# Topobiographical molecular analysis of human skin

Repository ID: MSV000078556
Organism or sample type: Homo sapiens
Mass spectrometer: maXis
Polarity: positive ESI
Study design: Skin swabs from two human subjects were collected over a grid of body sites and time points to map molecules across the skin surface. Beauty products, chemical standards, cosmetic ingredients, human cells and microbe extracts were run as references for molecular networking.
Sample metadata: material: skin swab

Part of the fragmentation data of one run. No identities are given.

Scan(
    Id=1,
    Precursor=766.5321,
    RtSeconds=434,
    mass=[97.0640, 133.0823, 160.9978, 255.1211, 283.1886, 310.1873, 745.5571, 747.5690, 762.4592, 762.5824, 763.4396, 763.5877, 764.9761, 766.5376],
    intensity=[11, 19, 11, 13, 12, 15, 28, 12, 11, 81, 14, 68, 12, 999]
)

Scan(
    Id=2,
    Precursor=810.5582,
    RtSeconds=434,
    mass=[94.0690, 134.1034, 147.1181, 191.1366, 228.1395, 273.1057, 294.1767, 317.1733, 337.1398, 368.6502, 381.1220, 464.3094, 465.3276, 540.3002, 545.7021, 558.3703, 671.3368, 761.5513, 805.4327, 806.6097, 807.6154, 810.5612],
    intensity=[122, 108, 108, 103, 113, 103, 103, 117, 103, 103, 117, 127, 176, 113, 142, 108, 103, 103, 108, 162, 186, 999]
)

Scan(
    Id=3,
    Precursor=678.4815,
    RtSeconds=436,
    mass=[123.0812, 149.0577, 221.1163, 259.1667, 293.2123, 337.1051, 338.1044, 365.1353, 366.1360, 453.3413, 545.2931, 657.5019, 658.5081, 661.5027, 663.4707, 674.5251, 675.4203, 675.5289, 676.4184, 676.4824, 676.5389, 678.4835],
    intensity=[13, 14, 13, 14, 14, 276, 58, 309, 55, 16, 15, 26, 29, 13, 14, 77, 14, 62, 14, 18, 18, 999]
)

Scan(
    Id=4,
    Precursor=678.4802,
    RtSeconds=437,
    mass=[74.8960, 125.0632, 127.1156, 135.0928, 229.0713, 243.1190, 306.1839, 333.2087, 337.1027, 338.1057, 365.1334, 366.1356, 437.2351, 447.6690, 481.2820, 657.5175, 671.0677, 674.5286, 675.5284, 676.4612, 676.5483, 678.4826],
    intensity=[21, 23, 23, 21, 21, 23, 23, 24, 349, 42, 477, 86, 25, 22, 22, 24, 28, 79, 83, 34, 26, 999]
)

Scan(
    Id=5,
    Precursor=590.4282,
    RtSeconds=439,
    mass=[105.0305, 112.0492, 177.1054, 202.0772, 209.2275, 233.1060, 311.1754, 313.0299, 377.1848, 378.2010, 386.2234, 394.7209, 410.2600, 501.8441, 519.3008, 570.4605, 586.4622, 587.2171, 587.3974, 587.4773, 588.5620, 590.4294],
    intensity=[20, 22, 21, 22, 22, 21, 21, 21, 23, 23, 26, 22, 22, 21, 40, 40, 23, 45, 25, 56, 24, 999]
)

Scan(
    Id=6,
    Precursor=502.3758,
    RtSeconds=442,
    mass=[135.1159, 147.1181, 168.0072, 179.1140, 189.1161, 195.1345, 203.1271, 255.1115, 283.2708, 300.2811, 311.2482, 358.2235, 442.2130, 465.2278, 467.3596, 470.3580, 482.3992, 499.3413, 499.3732, 500.3264, 500.4109, 502.3792],
    intensity=[69, 60, 57, 69, 69, 60, 57, 60, 81, 63, 75, 109, 78, 69, 45, 51, 100, 106, 184, 57, 94, 999]
)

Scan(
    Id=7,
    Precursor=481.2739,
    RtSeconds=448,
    mass=[138.0925, 141.1120, 142.9401, 183.1354, 211.1268, 219.0350, 228.0973, 275.1035, 307.2597, 333.1214, 335.2512, 339.2785, 341.1031, 353.2324, 362.2138, 370.7218, 405.6859, 466.3881, 476.3441, 479.2234, 479.4037, 481.2764],
    intensity=[73, 92, 67, 70, 70, 76, 70, 76, 73, 86, 82, 70, 82, 73, 89, 73, 70, 178, 76, 70, 130, 999]
)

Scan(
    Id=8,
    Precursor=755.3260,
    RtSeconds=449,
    mass=[105.0325, 216.1073, 221.1340, 225.1254, 250.1125, 251.0440, 331.2445, 335.0948, 361.1947, 365.1331, 366.1402, 367.1394, 409.3223, 501.2428, 506.2897, 559.3052, 745.0118, 751.4598],
    intensity=[22, 21, 28, 26, 21, 30, 21, 21, 23, 999, 260, 105, 23, 22, 22, 22, 21, 22]
)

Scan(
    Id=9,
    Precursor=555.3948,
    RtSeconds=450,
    mass=[93.0709, 121.1010, 130.1317, 133.0852, 207.1792, 233.1242, 309.2779, 310.2779, 313.2704, 359.2490, 385.2667, 427.1092, 473.3177, 474.3170, 479.3962, 481.2625, 546.8795, 547.3851, 547.8852, 549.3587, 553.2693, 555.3981],
    intensity=[93, 105, 82, 123, 79, 85, 999, 237, 131, 114, 79, 76, 93, 126, 131, 96, 152, 169, 96, 91, 184, 762]
)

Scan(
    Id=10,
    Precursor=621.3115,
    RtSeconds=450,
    mass=[105.0315, 127.1089, 130.0569, 135.0789, 147.1133, 177.0207, 177.0910, 178.0963, 199.0925, 207.0962, 210.1171, 233.0726, 239.1734, 279.1547, 347.2533, 418.1971, 493.3953, 524.4512, 545.3895, 567.3129, 612.9059, 621.3151],
    intensity=[127, 98, 90, 102, 98, 98, 90, 98, 90, 131, 123, 90, 90, 94, 90, 90, 90, 111, 106, 98, 106, 999]
)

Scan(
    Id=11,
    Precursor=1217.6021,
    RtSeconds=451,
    mass=[156.0914, 177.0890, 184.0811, 201.1060, 377.1954, 387.2634, 495.2564, 560.3027, 603.3153, 641.3309, 730.4698, 745.3315, 749.1965, 803.4701, 841.4232, 945.4288, 1096.5760, 1212.6472, 1213.6572, 1214.6648, 1215.6562, 1217.6085],
    intensity=[42, 52, 35, 57, 42, 38, 43, 35, 57, 49, 35, 84, 35, 38, 45, 36, 38, 59, 98, 50, 68, 999]
)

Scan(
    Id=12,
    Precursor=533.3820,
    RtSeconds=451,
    mass=[87.0455, 95.0814, 141.1127, 275.1861, 309.2783, 310.2823, 313.2711, 323.2496, 362.2687, 395.2249, 435.3636, 436.3757, 452.3921, 453.4023, 457.3480, 524.8711, 525.3735, 525.8738, 527.3483, 527.8495, 531.3677, 533.3813],
    intensity=[64, 60, 246, 60, 999, 269, 78, 64, 64, 64, 133, 71, 434, 110, 278, 383, 96, 83, 161, 110, 138, 464]
)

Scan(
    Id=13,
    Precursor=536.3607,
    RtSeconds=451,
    mass=[123.1187, 124.0790, 133.0856, 175.1476, 288.0741, 309.2776, 310.2802, 453.3955, 457.3467, 458.3495, 471.4105, 524.8752, 525.3673, 525.8641, 527.3485, 527.8574, 528.3616, 533.3868, 533.8868, 533.9392, 534.3815, 536.3646],
    intensity=[164, 90, 160, 132, 94, 999, 226, 202, 825, 209, 101, 285, 247, 101, 226, 146, 90, 407, 585, 136, 348, 376]
)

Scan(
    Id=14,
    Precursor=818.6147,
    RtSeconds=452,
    mass=[115.0725, 183.1220, 187.1445, 210.9710, 212.1711, 221.1493, 299.2999, 312.2390, 337.1016, 365.1422, 383.2402, 391.2054, 454.3486, 501.2831, 721.4915, 722.4801, 723.5225, 801.5920, 802.5800, 806.0306, 816.5723, 818.6174],
    intensity=[86, 97, 93, 97, 93, 93, 128, 97, 132, 128, 89, 93, 97, 144, 89, 128, 109, 190, 140, 97, 89, 999]
)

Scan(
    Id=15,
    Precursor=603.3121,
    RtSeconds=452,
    mass=[142.9344, 177.1150, 205.0528, 238.9060, 239.0870, 251.1292, 261.1070, 305.1620, 309.2725, 365.1349, 379.2031, 387.7174, 407.7189, 413.3828, 424.2133, 459.2905, 484.3520, 499.3546, 500.3618, 523.4236, 601.4752, 603.3148],
    intensity=[49, 35, 40, 38, 49, 38, 90, 37, 84, 69, 47, 37, 38, 52, 35, 40, 49, 50, 41, 55, 50, 999]
)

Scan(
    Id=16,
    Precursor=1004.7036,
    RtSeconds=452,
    mass=[95.0899, 125.0932, 193.1234, 203.0591, 257.1288, 270.1240, 309.2772, 310.2844, 312.2917, 327.2188, 375.2259, 379.1798, 399.2686, 424.2216, 603.3107, 770.7743, 859.2277, 881.4214, 987.6819, 988.7018, 1002.7438, 1004.7117],
    intensity=[90, 84, 80, 77, 74, 87, 892, 305, 74, 77, 74, 87, 87, 74, 174, 84, 77, 94, 101, 84, 94, 999]
)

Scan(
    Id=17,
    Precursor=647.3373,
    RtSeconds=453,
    mass=[111.1189, 117.0882, 142.9365, 153.0904, 168.1542, 239.0863, 243.1236, 283.1149, 309.1241, 337.1032, 347.2542, 365.1364, 483.3716, 487.3419, 527.3896, 528.3920, 529.3964, 543.3857, 544.3778, 567.3853, 645.4304, 647.3408],
    intensity=[20, 26, 30, 31, 18, 33, 22, 28, 34, 144, 51, 22, 23, 18, 157, 68, 31, 26, 19, 24, 20, 999]
)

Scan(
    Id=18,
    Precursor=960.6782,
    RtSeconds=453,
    mass=[121.0997, 138.8646, 161.1302, 275.1828, 285.2230, 294.2039, 309.2763, 310.2810, 359.2478, 389.2692, 403.2471, 492.2744, 501.3721, 502.3475, 507.3328, 547.3147, 605.3103, 648.2089, 943.6562, 957.6086, 957.9847, 960.6823],
    intensity=[42, 34, 36, 46, 36, 34, 663, 171, 36, 41, 34, 36, 54, 36, 44, 60, 36, 42, 72, 78, 36, 999]
)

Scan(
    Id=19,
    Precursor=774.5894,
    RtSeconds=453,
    mass=[189.1216, 195.1039, 199.1262, 228.1394, 253.0389, 259.0643, 265.1671, 279.1935, 330.2467, 349.1788, 353.2177, 381.2228, 516.2472, 531.2985, 576.5274, 659.4558, 677.4791, 738.4442, 757.5771, 759.6011, 772.5084, 774.5922],
    intensity=[72, 66, 72, 84, 78, 72, 69, 66, 66, 64, 66, 64, 72, 72, 72, 115, 95, 66, 72, 69, 75, 999]
)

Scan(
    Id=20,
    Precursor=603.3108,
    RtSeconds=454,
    mass=[91.0527, 142.9346, 257.1574, 261.1100, 284.1764, 293.2056, 294.6815, 313.1249, 316.2179, 329.3071, 338.6637, 365.1358, 391.2802, 411.3521, 447.7868, 464.3192, 483.3728, 516.8391, 523.4191, 524.4236, 601.3807, 603.3143],
    intensity=[80, 117, 91, 128, 87, 91, 87, 84, 87, 157, 84, 281, 117, 84, 102, 95, 150, 87, 277, 131, 102, 999]
)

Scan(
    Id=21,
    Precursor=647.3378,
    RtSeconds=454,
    mass=[142.9375, 151.0335, 195.0583, 221.1341, 239.0862, 261.1325, 265.1018, 287.1508, 309.1312, 337.1036, 338.1110, 366.1313, 417.2563, 483.3535, 523.3490, 527.3924, 528.3929, 543.3810, 567.4441, 568.4523, 645.3969, 647.3395],
    intensity=[52, 15, 17, 12, 34, 13, 20, 13, 17, 66, 17, 12, 12, 15, 12, 152, 32, 19, 31, 19, 13, 999]
)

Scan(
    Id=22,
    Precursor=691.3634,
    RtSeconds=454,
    mass=[133.0797, 151.0335, 195.0572, 239.0833, 265.1617, 309.1234, 333.2668, 363.2438, 363.7913, 527.3885, 571.4182, 572.4180, 573.4217, 587.4145, 591.4304, 680.9861, 681.4837, 683.4476, 683.9578, 688.5433, 689.4941, 691.3683],
    intensity=[30, 27, 31, 73, 28, 31, 26, 27, 26, 35, 343, 143, 26, 28, 47, 27, 39, 28, 43, 31, 133, 999]
)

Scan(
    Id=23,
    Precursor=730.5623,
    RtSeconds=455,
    mass=[111.0879, 117.0896, 133.0891, 139.1154, 142.9355, 277.1156, 309.1874, 337.1047, 338.1102, 365.1331, 401.2198, 415.2120, 486.3242, 510.4095, 532.4706, 615.4467, 633.4528, 634.4614, 635.4668, 713.5432, 714.5353, 730.5670],
    intensity=[48, 50, 52, 63, 48, 57, 67, 157, 67, 73, 52, 54, 52, 50, 59, 172, 582, 295, 96, 176, 57, 999]
)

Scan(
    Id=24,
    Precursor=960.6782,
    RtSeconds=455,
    mass=[93.0709, 121.0997, 133.0831, 135.1113, 147.1181, 179.0661, 216.1367, 223.0660, 227.1226, 227.2005, 231.0495, 271.1706, 293.2090, 309.2777, 310.2806, 582.2078, 647.3383, 869.7263, 943.6408, 956.5939, 957.4673, 960.6852],
    intensity=[97, 89, 138, 89, 129, 101, 93, 85, 121, 97, 89, 97, 85, 732, 235, 89, 109, 85, 101, 97, 89, 999]
)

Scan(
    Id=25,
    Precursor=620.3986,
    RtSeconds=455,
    mass=[109.0652, 119.0823, 128.9573, 139.1107, 141.1181, 158.0998, 177.1070, 254.1407, 376.2472, 417.1873, 455.3238, 471.3415, 480.4058, 490.8330, 523.4161, 525.4231, 540.4459, 541.4474, 542.4493, 543.4796, 545.4026, 617.4098],
    intensity=[53, 48, 59, 51, 55, 57, 66, 68, 51, 53, 64, 55, 57, 53, 383, 79, 999, 418, 62, 79, 165, 119]
)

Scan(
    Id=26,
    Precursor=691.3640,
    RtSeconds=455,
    mass=[133.0873, 142.9383, 221.1353, 239.0841, 265.1012, 283.1109, 287.1457, 367.2820, 391.2770, 571.4168, 572.4186, 573.4208, 589.4141, 590.4275, 591.4282, 611.4681, 681.4759, 683.9566, 687.5365, 688.5460, 689.4940, 691.3680],
    intensity=[12, 14, 14, 46, 18, 17, 20, 16, 25, 186, 69, 20, 20, 21, 20, 24, 12, 14, 27, 20, 83, 999]
)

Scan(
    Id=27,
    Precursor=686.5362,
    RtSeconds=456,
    mass=[133.0846, 197.1337, 231.0586, 239.0865, 253.9158, 309.1221, 337.1017, 343.3196, 377.1885, 459.2778, 571.4178, 589.4265, 590.4288, 591.4285, 605.3934, 606.3998, 625.4674, 669.5151, 670.5179, 681.4669, 684.4450, 686.5406],
    intensity=[33, 50, 33, 34, 33, 40, 33, 64, 47, 40, 192, 999, 258, 63, 40, 35, 35, 240, 95, 56, 35, 863]
)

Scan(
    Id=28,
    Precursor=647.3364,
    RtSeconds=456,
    mass=[133.0841, 142.9389, 187.1147, 239.0857, 241.1515, 283.1204, 292.1886, 337.1007, 341.7809, 371.2314, 372.2319, 374.3330, 479.3361, 527.3923, 528.3949, 529.3966, 567.4465, 636.9545, 643.4999, 644.5215, 645.5275, 647.3406],
    intensity=[103, 75, 54, 103, 56, 123, 70, 278, 64, 62, 81, 60, 75, 68, 72, 56, 207, 81, 68, 66, 79, 999]
)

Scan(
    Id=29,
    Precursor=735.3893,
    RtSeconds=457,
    mass=[235.1991, 239.0835, 353.1544, 365.1347, 366.1312, 391.2712, 435.2993, 571.4249, 615.4417, 616.4470, 617.4507, 631.4366, 633.4554, 634.4559, 635.4576, 636.4645, 655.5075, 656.5020, 732.5669, 733.4651, 733.5086, 735.3925],
    intensity=[16, 29, 16, 23, 14, 20, 15, 29, 194, 89, 28, 14, 42, 72, 36, 15, 27, 26, 16, 15, 32, 999]
)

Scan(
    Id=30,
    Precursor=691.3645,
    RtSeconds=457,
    mass=[151.0347, 239.0860, 243.1200, 283.1107, 309.1242, 331.1713, 337.0987, 392.2776, 395.2831, 527.3887, 545.4070, 571.4156, 572.4206, 573.4205, 587.4155, 589.4294, 590.4283, 603.3260, 611.4056, 611.4807, 689.4726, 691.3672],
    intensity=[20, 71, 23, 36, 32, 31, 19, 20, 19, 39, 19, 226, 100, 33, 19, 25, 20, 20, 25, 20, 24, 999]
)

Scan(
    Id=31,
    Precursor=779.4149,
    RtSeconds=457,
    mass=[197.0778, 239.0839, 287.1502, 337.1053, 365.1294, 391.2746, 436.3087, 587.4171, 615.4433, 659.4692, 660.4713, 661.4875, 677.4803, 678.4852, 679.4861, 680.4885, 699.5266, 700.5435, 741.4673, 759.4854, 777.5206, 779.4196],
    intensity=[27, 25, 48, 28, 26, 36, 27, 36, 36, 209, 129, 27, 93, 291, 156, 44, 32, 38, 26, 30, 26, 999]
)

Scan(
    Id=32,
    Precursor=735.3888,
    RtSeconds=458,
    mass=[184.0837, 239.0824, 265.1540, 309.2848, 329.2296, 337.1068, 355.2606, 379.3193, 435.2029, 441.2313, 454.2220, 615.4456, 616.4454, 633.4584, 634.4548, 635.4550, 635.5039, 655.4901, 656.4908, 733.4424, 733.4834, 735.3919],
    intensity=[59, 63, 70, 66, 70, 61, 70, 129, 120, 61, 59, 370, 116, 87, 81, 122, 72, 88, 83, 79, 57, 999]
)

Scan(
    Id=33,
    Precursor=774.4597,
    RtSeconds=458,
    mass=[111.0413, 130.0772, 139.0755, 277.1071, 317.2261, 339.2826, 367.2389, 379.3096, 419.2428, 420.2420, 421.2536, 441.2249, 633.4701, 659.4713, 673.5358, 674.5400, 677.4815, 678.4830, 678.7177, 679.4843, 680.4957, 772.4709],
    intensity=[38, 26, 28, 26, 28, 85, 29, 26, 88, 46, 26, 36, 38, 70, 31, 28, 999, 486, 32, 66, 35, 26]
)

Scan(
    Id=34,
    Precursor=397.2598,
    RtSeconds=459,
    mass=[107.0689, 108.0746, 118.9803, 125.1343, 126.9929, 133.1003, 159.1163, 165.0874, 172.1244, 177.1239, 187.0253, 241.2132, 313.1682, 317.3062, 331.1799, 349.1885, 351.1869, 361.3155, 367.1989, 369.1835, 381.3497, 395.3627],
    intensity=[999, 98, 64, 55, 64, 64, 69, 64, 59, 57, 155, 57, 91, 140, 114, 121, 87, 57, 133, 85, 121, 119]
)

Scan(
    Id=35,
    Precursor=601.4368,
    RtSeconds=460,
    mass=[109.0641, 124.0824, 127.1507, 133.0856, 175.1055, 177.1132, 210.1113, 220.8533, 261.1099, 307.1448, 365.1357, 419.3747, 567.4666, 592.9231, 593.4232, 593.9267, 595.7270, 598.4832, 599.4270, 599.4826, 599.7761, 601.4395],
    intensity=[65, 53, 56, 95, 58, 84, 56, 63, 63, 72, 74, 56, 58, 135, 272, 125, 56, 221, 70, 216, 56, 999]
)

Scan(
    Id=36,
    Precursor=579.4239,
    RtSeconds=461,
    mass=[111.0791, 124.0758, 133.0858, 166.0903, 239.1580, 337.2894, 365.1351, 377.2136, 385.8171, 543.3033, 547.3844, 563.4397, 564.3901, 565.4022, 570.9138, 571.4120, 571.9160, 572.4121, 573.3922, 576.4533, 577.3934, 579.4258],
    intensity=[37, 37, 67, 40, 52, 44, 57, 39, 40, 37, 40, 43, 41, 43, 269, 101, 59, 41, 44, 48, 37, 999]
)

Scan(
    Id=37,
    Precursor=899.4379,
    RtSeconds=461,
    mass=[105.0328, 109.0988, 111.0419, 123.0432, 124.0458, 177.0896, 178.0947, 201.1110, 255.1578, 377.1945, 378.1973, 441.2198, 505.2455, 511.2523, 577.2998, 578.3002, 705.3431, 706.3470, 723.3639, 777.4062, 778.4061, 779.4141],
    intensity=[213, 40, 159, 106, 42, 999, 212, 64, 74, 654, 224, 60, 69, 37, 550, 245, 73, 42, 72, 165, 91, 60]
)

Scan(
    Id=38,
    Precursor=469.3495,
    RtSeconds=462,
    mass=[105.0341, 109.0953, 118.0971, 120.0954, 133.0853, 157.0822, 177.0888, 197.1085, 213.1100, 239.1468, 239.2331, 240.1501, 259.1635, 343.3217, 449.3833, 450.3835, 451.3878, 452.3872, 453.3329, 466.4046, 467.4042, 469.3504],
    intensity=[85, 53, 57, 57, 233, 115, 125, 55, 73, 233, 89, 71, 67, 55, 861, 477, 138, 91, 119, 55, 61, 999]
)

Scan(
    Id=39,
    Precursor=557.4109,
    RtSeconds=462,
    mass=[111.1168, 133.0863, 155.0969, 177.1097, 223.0645, 285.0001, 333.1942, 356.0748, 371.1011, 372.1074, 373.0967, 436.7729, 539.3981, 540.3940, 548.8990, 549.3981, 549.9058, 551.3739, 551.8773, 552.3859, 554.4828, 557.4127],
    intensity=[29, 75, 31, 72, 42, 36, 31, 28, 55, 67, 43, 51, 31, 29, 295, 171, 57, 55, 54, 29, 28, 999]
)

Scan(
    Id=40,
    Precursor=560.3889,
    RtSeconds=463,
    mass=[133.0864, 144.0739, 177.1085, 223.1491, 227.1643, 243.1565, 254.1376, 317.7010, 357.3311, 523.3528, 540.3969, 548.8969, 549.3988, 549.9049, 551.3783, 551.8773, 552.3853, 557.4100, 557.9154, 558.4133, 558.5768, 560.3911],
    intensity=[122, 65, 87, 63, 87, 57, 59, 55, 85, 61, 97, 190, 213, 120, 192, 95, 76, 621, 638, 429, 63, 999]
)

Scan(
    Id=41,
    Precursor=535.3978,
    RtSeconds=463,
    mass=[102.0635, 133.0843, 141.1607, 144.0755, 177.1098, 313.2714, 333.1922, 377.2112, 406.2486, 414.7608, 415.2607, 493.3274, 515.4254, 520.3273, 525.2988, 526.8856, 527.3868, 527.8884, 528.3895, 529.3666, 529.8659, 535.3991],
    intensity=[19, 86, 20, 32, 75, 25, 27, 21, 23, 24, 26, 21, 20, 22, 20, 644, 393, 104, 28, 120, 123, 999]
)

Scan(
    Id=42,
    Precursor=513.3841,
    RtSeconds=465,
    mass=[133.0858, 177.1090, 213.1146, 227.1275, 243.1192, 245.1443, 319.2189, 333.1918, 392.7505, 393.2530, 395.2306, 481.3512, 496.8594, 499.3611, 504.8717, 505.3747, 505.8768, 507.3504, 507.8522, 510.4126, 511.3451, 513.3866],
    intensity=[93, 87, 50, 36, 55, 40, 42, 47, 52, 39, 45, 74, 37, 87, 572, 314, 144, 267, 101, 46, 48, 999]
)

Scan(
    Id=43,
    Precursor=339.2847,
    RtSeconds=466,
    mass=[105.0318, 128.9799, 130.9973, 143.0044, 154.9731, 158.9960, 171.9993, 181.0521, 187.0494, 188.0050, 203.0197, 205.0215, 213.0321, 242.1838, 278.1359, 301.2898, 305.2280, 322.2048, 332.4036, 337.1035, 337.3040, 339.2851],
    intensity=[20, 11, 11, 11, 14, 12, 10, 11, 11, 11, 11, 12, 10, 13, 10, 14, 11, 12, 12, 435, 10, 999]
)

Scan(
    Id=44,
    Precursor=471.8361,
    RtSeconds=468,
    mass=[95.0860, 133.0858, 177.1111, 230.1566, 232.1272, 254.1430, 340.2058, 348.7210, 351.2026, 351.7017, 352.1997, 460.8449, 461.3490, 461.8483, 462.4347, 463.3240, 463.8258, 464.3239, 464.8304, 469.3616, 469.8618, 471.8362],
    intensity=[51, 148, 140, 66, 121, 53, 150, 51, 239, 99, 80, 746, 431, 229, 51, 809, 461, 176, 83, 364, 157, 999]
)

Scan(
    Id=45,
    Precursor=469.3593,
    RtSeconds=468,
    mass=[133.0856, 161.1277, 177.1086, 217.1000, 221.1387, 232.1278, 298.1660, 340.2025, 340.7084, 348.7182, 351.1995, 351.6978, 352.2005, 452.3283, 452.8304, 460.8475, 461.3459, 461.8497, 463.3234, 463.8253, 464.3333, 469.3586],
    intensity=[133, 48, 79, 45, 54, 65, 87, 75, 95, 88, 156, 132, 58, 158, 48, 999, 605, 105, 646, 344, 94, 655]
)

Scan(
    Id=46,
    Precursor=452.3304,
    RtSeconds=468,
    mass=[97.1070, 134.0885, 166.0880, 210.1152, 232.1285, 243.1469, 265.1637, 276.1513, 313.3156, 329.1828, 329.6842, 340.2043, 378.2163, 435.3224, 441.3100, 441.8103, 442.3133, 442.8094, 449.2874, 449.8213, 450.3268, 450.8271],
    intensity=[56, 77, 64, 81, 102, 54, 54, 81, 102, 288, 170, 95, 56, 70, 999, 722, 386, 64, 106, 520, 421, 147]
)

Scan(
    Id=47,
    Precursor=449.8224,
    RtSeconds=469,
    mass=[102.0654, 166.0842, 188.1015, 203.1809, 313.3062, 329.1850, 329.6905, 344.2500, 399.3499, 427.2929, 430.8279, 437.2452, 438.8329, 439.3361, 439.8356, 441.3114, 441.8126, 442.3187, 442.8134, 447.3453, 447.8439, 449.8230],
    intensity=[128, 113, 157, 95, 134, 403, 92, 95, 87, 118, 92, 128, 434, 467, 239, 999, 611, 103, 118, 121, 105, 747]
)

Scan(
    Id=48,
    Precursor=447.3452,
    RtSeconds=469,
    mass=[95.0918, 133.0822, 166.0877, 177.1080, 178.1111, 208.1447, 232.1292, 318.1977, 329.1868, 405.3897, 409.3390, 427.2817, 427.3635, 428.3633, 438.8350, 439.3332, 439.8320, 441.3130, 441.8094, 442.3141, 445.3658, 447.3471],
    intensity=[79, 112, 106, 169, 82, 76, 142, 117, 246, 79, 93, 109, 112, 96, 641, 540, 207, 999, 330, 96, 311, 183]
)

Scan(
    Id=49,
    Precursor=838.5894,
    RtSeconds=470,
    mass=[177.1097, 523.3596, 524.3598, 817.6226, 818.6169, 833.6500, 834.6395, 835.6460, 838.5920],
    intensity=[14, 60, 23, 17, 18, 18, 138, 72, 999]
)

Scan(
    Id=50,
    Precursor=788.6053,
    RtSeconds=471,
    mass=[97.0992, 133.0844, 177.1113, 215.1264, 221.1380, 265.1600, 269.2825, 309.1898, 313.3067, 314.3090, 353.2129, 357.3357, 358.3401, 397.2413, 471.2636, 547.3262, 691.5012, 771.5804, 772.5859, 773.5938, 785.5488, 788.6093],
    intensity=[6, 23, 11, 7, 11, 6, 8, 6, 14, 7, 10, 9, 6, 7, 5, 7, 8, 85, 40, 17, 5, 999]
)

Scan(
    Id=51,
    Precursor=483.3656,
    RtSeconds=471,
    mass=[111.0811, 126.1014, 135.1205, 142.9354, 143.1059, 171.0996, 189.1083, 195.1203, 225.2298, 227.1255, 239.2357, 283.1717, 314.2728, 383.3126, 384.3107, 435.3637, 438.3874, 445.3583, 464.2744, 467.3805, 481.3592, 483.3665],
    intensity=[24, 27, 25, 26, 30, 54, 60, 33, 26, 90, 59, 30, 25, 61, 40, 35, 26, 31, 32, 27, 30, 999]
)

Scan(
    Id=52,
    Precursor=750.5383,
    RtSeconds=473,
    mass=[337.0988, 729.5600, 746.5885, 747.5875, 748.5853, 750.5418],
    intensity=[14, 30, 108, 56, 27, 999]
)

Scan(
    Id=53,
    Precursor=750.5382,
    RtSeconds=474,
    mass=[729.5621, 730.5673, 746.5865, 747.4874, 747.5955, 750.5420],
    intensity=[17, 15, 69, 12, 51, 999]
)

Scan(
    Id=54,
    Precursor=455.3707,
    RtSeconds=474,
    mass=[97.0992, 124.9920, 125.0965, 133.0862, 133.1036, 142.8451, 151.0961, 153.1273, 159.0712, 195.1150, 203.1412, 239.2378, 255.2046, 255.2797, 313.2833, 347.2755, 361.3308, 362.3320, 378.3635, 435.3497, 453.3742, 455.3704],
    intensity=[60, 55, 117, 70, 67, 62, 365, 55, 55, 55, 55, 57, 62, 75, 117, 67, 999, 127, 117, 57, 114, 895]
)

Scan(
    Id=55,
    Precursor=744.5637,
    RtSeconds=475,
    mass=[125.0943, 133.0833, 154.0957, 177.1141, 225.1582, 231.1915, 299.2518, 337.1020, 357.3345, 365.1253, 397.2489, 433.3070, 434.2801, 471.1988, 495.3934, 503.3040, 647.4771, 661.4796, 725.4772, 727.5496, 728.5605, 729.5593],
    intensity=[327, 364, 234, 317, 215, 215, 234, 495, 234, 336, 252, 215, 243, 215, 224, 280, 345, 271, 299, 999, 420, 317]
)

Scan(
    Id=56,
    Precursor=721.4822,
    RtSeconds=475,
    mass=[107.0841, 117.0903, 122.0643, 130.0795, 135.0789, 160.0808, 189.0914, 190.1290, 207.0504, 242.1496, 255.1781, 272.7902, 314.9498, 365.1291, 642.5089, 677.4481, 683.4571, 688.5320, 711.9269, 717.4473, 719.4602, 721.4830],
    intensity=[35, 35, 35, 39, 35, 35, 37, 39, 35, 37, 42, 44, 37, 52, 47, 48, 44, 44, 40, 63, 89, 999]
)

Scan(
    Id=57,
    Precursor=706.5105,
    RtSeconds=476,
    mass=[105.0305, 109.1015, 125.0899, 134.0849, 200.1373, 214.1041, 335.1894, 365.1337, 366.1380, 366.9266, 367.1399, 400.9546, 446.2902, 497.7946, 499.4506, 542.4415, 661.9732, 669.4474, 702.5662, 703.4941, 703.5739, 706.5141],
    intensity=[49, 43, 47, 47, 43, 45, 45, 999, 182, 45, 51, 43, 45, 45, 45, 64, 43, 69, 146, 51, 124, 845]
)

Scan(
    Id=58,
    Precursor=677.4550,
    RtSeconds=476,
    mass=[118.9456, 149.0608, 191.1749, 203.1780, 264.1934, 291.1902, 311.2910, 327.7511, 337.1027, 338.1078, 365.1327, 365.1920, 366.1397, 367.1312, 392.0551, 438.7912, 469.2601, 657.4620, 673.4500, 675.4325, 675.5012, 677.4584],
    intensity=[24, 24, 23, 23, 24, 24, 23, 24, 137, 34, 358, 24, 140, 35, 26, 34, 26, 24, 38, 42, 47, 999]
)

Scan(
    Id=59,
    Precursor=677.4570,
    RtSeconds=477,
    mass=[95.0860, 134.0826, 153.0683, 205.1495, 261.1356, 283.2669, 316.2426, 337.1036, 338.1014, 340.1434, 365.1346, 365.2605, 366.1387, 369.2076, 430.2581, 529.3644, 599.4692, 633.4216, 674.8542, 675.4474, 675.4924, 677.4612],
    intensity=[55, 53, 57, 60, 55, 65, 55, 331, 129, 69, 999, 60, 199, 57, 60, 62, 55, 79, 57, 81, 81, 417]
)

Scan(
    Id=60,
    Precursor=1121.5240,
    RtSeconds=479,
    mass=[105.0298, 177.0881, 178.0934, 221.1578, 255.1541, 377.1948, 378.1931, 401.2136, 427.3404, 529.2812, 545.2357, 577.3046, 599.2897, 617.3289, 618.3163, 745.3332, 746.3425, 799.3843, 880.1589, 999.4995, 1000.4850, 1121.5258],
    intensity=[47, 173, 59, 41, 50, 88, 50, 38, 44, 73, 58, 37, 68, 109, 35, 127, 56, 91, 36, 74, 51, 999]
)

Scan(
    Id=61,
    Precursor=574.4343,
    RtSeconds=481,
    mass=[133.1037, 141.0874, 151.0750, 160.9902, 177.1107, 236.9525, 283.1768, 307.2458, 365.2263, 387.2907, 393.3514, 458.2216, 472.9830, 476.3052, 493.3987, 524.2463, 527.9894, 530.3777, 531.2892, 538.9929, 554.4426, 574.4368],
    intensity=[100, 140, 105, 105, 110, 125, 240, 115, 110, 100, 100, 115, 125, 100, 105, 100, 105, 105, 115, 110, 130, 999]
)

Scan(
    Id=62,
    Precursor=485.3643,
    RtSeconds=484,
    mass=[98.1009, 123.0459, 125.1321, 133.0870, 135.0786, 141.1139, 189.0860, 195.1216, 227.1232, 248.1731, 257.2434, 265.2576, 277.1055, 299.2936, 304.2561, 355.6917, 405.3543, 406.3577, 445.3121, 465.4063, 469.3941, 470.3773],
    intensity=[93, 101, 97, 157, 101, 85, 93, 363, 230, 85, 109, 89, 93, 109, 97, 101, 999, 310, 129, 105, 109, 101]
)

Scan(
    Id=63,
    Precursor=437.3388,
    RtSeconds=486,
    mass=[105.0651, 123.0812, 128.0602, 131.0837, 133.0816, 133.0990, 134.0871, 159.1138, 171.1112, 173.1313, 174.1405, 197.1401, 227.1434, 231.1396, 236.1534, 281.1892, 391.3564, 406.2467, 419.3330, 419.3719, 420.3750, 437.3403],
    intensity=[51, 48, 39, 35, 49, 35, 36, 48, 52, 67, 55, 55, 36, 36, 43, 53, 53, 41, 41, 158, 57, 999]
)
